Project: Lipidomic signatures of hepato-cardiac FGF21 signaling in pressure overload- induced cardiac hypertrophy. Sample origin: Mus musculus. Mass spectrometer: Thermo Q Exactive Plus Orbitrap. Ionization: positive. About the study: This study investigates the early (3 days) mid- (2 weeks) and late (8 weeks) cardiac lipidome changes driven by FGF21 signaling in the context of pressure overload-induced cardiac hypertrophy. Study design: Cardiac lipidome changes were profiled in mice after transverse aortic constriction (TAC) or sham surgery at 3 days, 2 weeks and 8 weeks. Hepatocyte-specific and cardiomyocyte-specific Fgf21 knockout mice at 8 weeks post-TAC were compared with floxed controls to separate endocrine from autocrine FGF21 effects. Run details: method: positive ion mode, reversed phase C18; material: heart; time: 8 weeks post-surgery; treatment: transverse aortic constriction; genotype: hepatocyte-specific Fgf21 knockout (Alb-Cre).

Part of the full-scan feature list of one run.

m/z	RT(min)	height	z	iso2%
245.1942	14.86	7.9e5	-	-
163.0868	14.86	6.6e5	-	-
293.2449	14.86	6.4e5	-	-
188.1647	14.86	6.4e5	-	-
256.1656	14.86	6.3e5	-	-
321.2537	14.89	7.5e5	-	-
171.1130	14.89	6.9e5	-	-
307.2493	14.89	6.7e5	-	-
279.1816	14.92	6.9e5	-	-
152.1436	14.98	7.5e5	-	-
170.1371	15.01	8.1e5	-	-
259.1654	15.01	6.5e5	-	-
178.0865	15.04	6.7e5	-	-
152.1265	15.04	6.5e5	-	-
180.1134	15.07	7.7e5	-	-
265.1660	15.07	6.3e5	-	-
793.5729	15.07	6.1e5	-	-
193.0974	15.13	7.6e5	-	-
268.2383	15.16	7.0e5	-	-
213.1680	15.16	6.4e5	-	-
237.1236	15.19	8.0e5	-	-
162.1118	15.22	1.3e6	-	-
222.1678	15.22	1.2e6	-	-
221.2015	15.22	6.5e5	-	-
307.2493	15.28	8.1e5	-	-
285.1809	15.37	8.2e5	-	-
213.1236	15.37	7.8e5	-	-
705.5201	15.40	1.1e6	-	-
285.3345	15.40	1.1e6	-	-
272.1758	15.40	9.5e5	-	-
283.2017	15.40	8.5e5	-	-
245.1942	15.40	8.4e5	-	-
284.2525	15.40	8.3e5	-	-
275.1755	15.40	8.2e5	-	-
157.1700	15.40	8.2e5	-	-
170.1371	15.40	8.0e5	-	-
223.1554	15.40	7.9e5	-	-
238.2026	15.43	1.2e6	-	-
340.3939	15.43	1.2e6	-	-
209.1844	15.43	1.1e6	-	-
